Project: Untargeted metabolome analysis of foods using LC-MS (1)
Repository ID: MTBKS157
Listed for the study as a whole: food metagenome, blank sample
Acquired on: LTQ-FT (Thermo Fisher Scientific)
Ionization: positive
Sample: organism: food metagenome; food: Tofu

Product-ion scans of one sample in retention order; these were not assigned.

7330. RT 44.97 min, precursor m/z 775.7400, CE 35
  765.3762=369
  764.2750=146
  763.3461=674
  762.0369=316
  761.1093=339
  760.3925=1000
  758.3538=149
  757.5014=421
  756.4644=124
  754.4993=90
  753.0491=225
  751.8093=180
  750.6075=282
  749.6782=426
  745.8348=200
  739.0631=177
  738.4589=136
  737.6264=116
  735.3306=143
  731.7387=184
  729.9141=93
  718.4146=112

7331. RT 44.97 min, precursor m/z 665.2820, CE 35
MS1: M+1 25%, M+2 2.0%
  647.2623=1000
  646.5115=122
  633.2266=25
  615.3380=72
  614.0609=21
  510.3353=19
  285.1895=36

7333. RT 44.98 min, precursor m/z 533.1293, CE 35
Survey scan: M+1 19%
  285.0455=1000

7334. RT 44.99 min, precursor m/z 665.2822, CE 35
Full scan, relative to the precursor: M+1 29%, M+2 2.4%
  647.1636=1000
  633.2307=26
  615.2554=103
  613.9620=21
  510.3148=17
  285.0967=29

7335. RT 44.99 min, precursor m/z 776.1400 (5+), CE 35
  1969.5549=101
  954.6387=101
  951.8323=106
  947.6358=114
  945.1592=228
  940.3170=87
  937.0035=1000
  932.8743=168
  927.1919=103
  923.2569=608
  919.1826=98
  918.4670=94
  901.9434=133
  901.2104=121
  811.7213=500
  807.3396=96
  765.3855=123
  763.3284=139
  760.6357=127
  758.5219=85
  757.3547=99
  749.6435=144

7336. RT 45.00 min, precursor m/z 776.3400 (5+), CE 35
  1987.9364=246
  1969.7445=129
  1965.7672=403
  954.4962=120
  952.1730=347
  945.8394=210
  944.8973=360
  942.8134=127
  941.2906=187
  937.4636=1000
  936.7407=856
  928.5710=146
  927.4850=252
  923.3091=733
  919.4266=125
  918.5025=192
  900.6391=120
  811.7078=613
  807.4814=128
  763.4838=203
  761.3881=180
  760.7232=163

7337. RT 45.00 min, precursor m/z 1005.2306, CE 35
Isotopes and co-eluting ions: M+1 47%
  1000.0024=143
  997.6139=164
  994.8611=267
  991.9004=184
  990.5031=219
  989.7683=350
  985.4636=148
  979.0300=584
  978.2729=342
  972.5046=95
  967.2085=98
  961.6942=527
  961.0049=1000
  941.1155=136
  899.3241=110
  887.8433=459
  856.7240=148
  841.6439=152
  838.9584=131
  824.1744=181
  788.3168=105
  621.5829=81

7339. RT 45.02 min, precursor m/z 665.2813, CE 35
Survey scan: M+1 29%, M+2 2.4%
  647.2316=1000
  646.5894=126
  633.1533=29
  615.2811=106
  613.9650=17
  510.2867=16
  285.2245=13

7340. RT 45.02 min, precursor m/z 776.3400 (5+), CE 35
  1998.6781=211
  1988.8341=112
  1980.3528=108
  952.1933=147
  945.4109=156
  937.1271=1000
  936.4887=122
  933.0289=89
  932.2906=147
  923.8714=145
  923.1648=469
  918.9302=128
  902.0842=111
  811.9576=576
  765.3740=81
  763.5654=119
  761.1346=128
  760.5200=124
  757.7147=108
  756.4991=87
  752.0648=75
  749.8657=146

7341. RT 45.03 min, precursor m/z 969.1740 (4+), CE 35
  1992.8041=60
  1947.0255=124
  1230.9517=103
  1230.1743=131
  1202.0879=326
  1201.3232=1000
  1196.1646=147
  1195.4573=160
  1192.0687=124
  1186.8422=130
  1139.4592=99
  1081.7378=159
  1052.6616=92
  956.1011=74
  951.4239=64
  950.7751=74
  946.9175=80
  946.1385=62
  940.0744=64
  923.2697=123
  922.6674=84
  918.8608=172

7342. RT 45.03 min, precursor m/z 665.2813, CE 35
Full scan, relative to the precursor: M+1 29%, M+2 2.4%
  649.2305=14
  648.2526=1000
  647.3173=398
  634.4171=58
  633.2569=13
  616.3962=139
  615.4462=59
  513.3713=10
  511.3680=11
  510.2270=53
  509.3133=11
  508.3130=11
  478.9361=13
  286.0215=15
  285.1626=13

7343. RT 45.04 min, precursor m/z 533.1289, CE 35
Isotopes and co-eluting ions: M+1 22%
  286.2003=237
  285.1230=1000

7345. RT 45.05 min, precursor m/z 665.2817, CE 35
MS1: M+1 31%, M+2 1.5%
  648.3458=1000
  647.6326=202
  644.4614=13
  634.4268=47
  633.7188=14
  616.3018=148
  586.5396=13
  511.3729=16
  510.3640=32

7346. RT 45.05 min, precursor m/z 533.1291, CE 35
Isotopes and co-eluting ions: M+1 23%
  286.2065=324
  285.1141=1000

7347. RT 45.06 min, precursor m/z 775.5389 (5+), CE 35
  1979.4415=167
  1885.9587=113
  951.8733=171
  945.7689=116
  944.9072=170
  943.5858=99
  937.0871=1000
  932.5095=128
  924.0540=128
  923.1752=490
  918.9892=161
  901.4204=236
  897.1810=118
  812.3629=96
  811.5512=329
  765.5257=101
  763.6692=123
  761.2935=133
  760.4260=132
  758.1880=96
  757.4391=126
  749.7841=198

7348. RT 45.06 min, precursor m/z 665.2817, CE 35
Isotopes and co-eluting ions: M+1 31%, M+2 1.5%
  650.2802=17
  649.1999=199
  648.2305=87
  647.3882=13
  635.2851=1000
  631.3105=192
  617.3830=77
  616.6961=27
  607.3306=31
  599.3427=42
  591.1985=28
  575.3395=19
  511.2772=13
  510.2404=748
  496.1248=36
  478.2760=60
  452.2881=108
  401.2183=19
  337.3107=11

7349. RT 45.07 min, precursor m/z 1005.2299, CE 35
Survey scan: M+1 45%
  991.7546=158
  987.4181=1000
  973.8136=380
  961.1608=225
  957.5161=902
  942.1559=449
  932.1705=144
  916.9933=189
  905.9431=219
  889.0376=392
  878.4185=275
  863.4313=182
  839.6896=186
  834.1008=343
  792.6694=231
  786.6376=325
  757.1399=154
  715.6292=174
  655.2667=225
  619.3401=341
  447.3323=218
  378.9620=220

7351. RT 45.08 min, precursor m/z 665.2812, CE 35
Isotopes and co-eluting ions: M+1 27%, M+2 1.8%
  653.2441=52
  648.2677=1000
  647.4542=503
  646.6768=35
  634.1708=51
  633.3151=36
  629.6431=22
  616.3029=243
  615.2160=36
  606.8865=18
  602.8669=25
  585.3858=17
  527.4902=14
  526.5888=14
  510.9892=20
  510.2635=85
  509.2683=23
  503.5125=18
  286.2736=13

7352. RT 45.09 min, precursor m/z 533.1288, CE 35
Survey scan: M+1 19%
  286.1843=396
  285.0724=1000

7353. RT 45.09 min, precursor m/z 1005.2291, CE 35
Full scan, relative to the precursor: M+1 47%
  991.7040=213
  990.5835=844
  980.9540=120
  973.5471=468
  971.3273=210
  969.8154=810
  962.9386=431
  961.1605=108
  935.8657=1000
  930.7217=170
  929.6936=655
  922.2358=119
  921.1453=230
  862.6588=403
  844.8740=395
  829.1044=147
  817.2551=131
  769.7808=120
  764.3625=157
  705.7330=299
  681.0648=150
  412.7668=126

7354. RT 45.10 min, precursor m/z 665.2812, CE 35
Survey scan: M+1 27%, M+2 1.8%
  650.2747=11
  649.2770=210
  648.4550=83
  647.6916=25
  635.2885=1000
  631.3431=160
  618.1569=10
  617.3392=66
  607.2771=33
  599.2433=39
  591.3068=25
  575.3844=12
  510.1929=672
  496.0582=47
  478.1658=62
  452.2682=104
  401.1311=12
  337.2529=18

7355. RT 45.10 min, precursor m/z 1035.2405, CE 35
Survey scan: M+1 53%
  1019.0494=1000
  1018.4370=199
  1014.3320=296
  1010.5859=292
  992.3315=193
  967.8501=582
  958.5734=472
  953.5830=385
  878.5569=193
  873.3738=195
  872.4282=106
  857.6359=107
  850.5057=78
  813.7545=220
  800.6721=151
  787.2960=68
  786.3319=176
  769.4598=83
  757.1614=155
  539.3525=65
  442.3993=331
  382.3749=270

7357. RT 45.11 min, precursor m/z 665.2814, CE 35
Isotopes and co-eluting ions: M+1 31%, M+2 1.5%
  650.1725=13
  649.1866=252
  648.0667=24
  635.3039=1000
  631.3391=187
  617.3412=78
  607.1861=33
  599.3576=24
  591.1805=23
  575.2109=27
  510.2693=792
  496.0706=49
  478.2159=76
  452.2475=103
  369.3565=11
  337.2435=14

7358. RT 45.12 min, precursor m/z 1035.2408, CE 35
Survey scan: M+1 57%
  1016.4558=68
  1008.3220=437
  968.4661=568
  949.2117=665
  947.5057=113
  946.4592=1000
  929.2953=311
  925.9484=136
  888.6726=129
  883.0704=650
  851.9895=646
  828.2621=620
  712.1291=83
  698.6852=140
  675.3141=347
  665.1443=178

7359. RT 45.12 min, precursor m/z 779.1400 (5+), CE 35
  1996.9611=1000
  1127.9558=135
  956.2698=151
  955.6374=259
  951.0884=121
  949.0156=683
  937.8140=187
  936.8589=626
  931.8353=113
  931.1661=620
  927.2232=329
  926.4045=128
  906.4526=395
  905.3461=592
  898.1490=234
  871.0936=292
  864.2690=141
  815.5611=215
  766.2380=142
  764.3712=277
  760.1763=108
  759.4022=127

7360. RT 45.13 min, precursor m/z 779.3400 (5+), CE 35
  1978.1010=716
  1957.8475=222
  1913.1649=628
  1128.1104=344
  955.9601=410
  949.6182=301
  948.8829=548
  944.5980=276
  941.4815=193
  937.2003=684
  936.5556=294
  931.0984=619
  927.0412=401
  906.2342=301
  905.4311=1000
  898.0469=282
  871.1343=633
  864.6088=165
  815.7718=157
  766.6259=417
  762.8359=178
  741.9186=245

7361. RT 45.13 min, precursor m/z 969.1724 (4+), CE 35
  1948.6466=58
  1231.0764=81
  1230.3428=135
  1202.0935=361
  1201.3975=1000
  1195.5267=252
  1192.4683=48
  1187.2527=69
  1186.4940=79
  1155.4879=58
  1139.6246=116
  1139.0082=60
  1082.0786=74
  1081.3810=82
  956.4926=79
  950.9240=153
  947.2303=60
  946.3388=147
  939.8513=82
  923.5107=94
  922.8900=64
  918.7120=139

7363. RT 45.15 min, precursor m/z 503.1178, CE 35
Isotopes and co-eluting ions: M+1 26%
  255.0579=1000

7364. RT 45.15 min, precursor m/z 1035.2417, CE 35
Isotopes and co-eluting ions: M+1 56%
  1017.2288=432
  990.7490=307
  888.0692=226
  884.8727=192
  795.6973=311
  786.8063=935
  782.5574=516
  759.0962=485
  662.3893=943
  654.3893=542
  647.4944=1000
  610.9397=225
  353.0031=455

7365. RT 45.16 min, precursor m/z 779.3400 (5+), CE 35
  1999.3705=315
  1987.1779=540
  1981.2190=203
  1973.7372=262
  1128.1301=286
  956.5301=215
  955.7534=303
  955.0688=169
  951.0681=176
  949.5893=284
  948.8405=942
  944.6414=226
  936.9446=1000
  931.3065=526
  927.2047=395
  906.4673=446
  905.5886=770
  904.8680=413
  871.2568=598
  766.5404=314
  763.1501=180
  760.7276=204
